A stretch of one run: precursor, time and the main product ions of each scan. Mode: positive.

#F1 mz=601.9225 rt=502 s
599.389 77
563.373 225
546.254 150
545.246 322
528.243 157
527.234 461
506.336 81
505.329 213
501.253 163
499.240 282
471.177 241
447.292 313
443.181 69
389.253 293
371.236 74
365.135 292
331.214 81
316.099 116
315.096 999
313.196 116
261.111 71
259.032 323
233.178 90
179.067 263
177.030 89
175.132 233
133.087 90
117.090 267

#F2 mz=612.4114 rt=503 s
612.412 999
610.383 8
609.404 28
609.340 10
563.373 11
505.333 13
447.286 9
389.246 9
389.168 9
337.098 13
333.104 11
317.172 7
315.092 11
313.200 10
269.134 19
259.033 10
180.988 14
179.073 7
177.117 9
175.134 11
117.088 11
115.073 7
99.077 8

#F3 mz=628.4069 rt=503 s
628.405 999
626.418 13
626.038 8
625.905 9
625.389 23
625.036 27
545.393 9
333.184 9
331.169 7
310.999 14
283.260 9
188.100 11
177.112 19
166.089 14
144.077 19
133.084 14
124.079 7
89.061 16

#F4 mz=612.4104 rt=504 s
612.411 999
610.352 8
609.901 19
609.402 30
609.336 16
608.903 9
563.373 11
543.229 8
505.339 12
487.172 9
447.291 18
389.244 22
389.170 20
331.211 8
317.175 10
315.094 20
283.260 10
269.134 14
259.040 10
148.037 7
133.083 11
117.085 8
115.073 7
89.059 9

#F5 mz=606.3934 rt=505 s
606.393 999
604.887 20
604.447 196
604.387 37
603.889 11
603.443 467
603.272 10
447.284 9
411.350 10
377.223 10
366.143 23
365.135 45
337.101 11
333.197 12
261.113 16
177.108 11
166.089 12
144.075 15
133.084 18
89.059 31

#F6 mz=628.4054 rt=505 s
628.406 999
626.894 14
626.394 22
626.046 13
625.401 19
625.031 43
545.398 17
311.005 16
283.262 34
177.113 15
166.090 23
144.074 17
133.085 25
89.061 26

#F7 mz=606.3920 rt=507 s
606.394 999
604.881 46
604.451 186
604.401 68
603.441 582
603.318 41
505.342 33
389.253 28
366.137 70
365.136 125
337.104 44
309.276 30
261.108 25
177.115 37
175.132 31
133.086 44
117.089 26
115.071 25

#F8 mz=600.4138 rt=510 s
598.377 129
597.889 204
597.392 250
563.375 117
561.352 239
543.344 141
527.232 112
505.327 167
503.313 127
446.270 116
445.273 138
427.261 122
389.248 117
388.235 106
387.234 326
369.226 163
365.133 586
331.208 127
311.178 137
261.106 202
253.141 116
175.133 147
173.118 350
156.089 154
133.086 258
117.090 182
115.075 999
97.064 233

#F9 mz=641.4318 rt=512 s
641.432 999
639.885 9
639.416 20
639.379 27
638.410 9
622.428 7
563.365 7
447.295 12
338.105 11
337.106 25
331.211 8
326.192 9
325.196 21
313.202 7
283.258 8
227.125 7
186.123 6
175.131 7
133.085 6
117.091 28
115.074 9

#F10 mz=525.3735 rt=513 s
525.374 999
523.357 256
522.593 57
89.062 39

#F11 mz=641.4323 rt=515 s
641.432 999
639.877 9
639.382 10
638.932 7
638.417 7
638.368 5
621.417 9
563.369 9
505.329 14
447.293 10
389.247 10
337.100 14
331.208 6
325.198 19
313.197 8
305.153 13
175.131 11
117.091 9

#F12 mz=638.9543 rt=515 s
637.421 332
637.373 251
636.393 243
635.408 289
622.410 292
621.418 519
563.378 419
506.336 231
505.336 612
448.292 266
447.290 514
389.252 719
337.104 742
331.209 476
325.193 707
313.195 410
310.278 323
309.275 999
233.172 505
175.131 543
157.104 355
117.091 817
99.079 384

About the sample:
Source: Homo sapiens
MS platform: maXis
Preparation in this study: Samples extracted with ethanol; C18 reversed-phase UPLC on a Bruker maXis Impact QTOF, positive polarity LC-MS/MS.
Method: C18 RP-UPLC maXis Impact positive mode
Material: skin swab
Clinical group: healthy late preterm infant
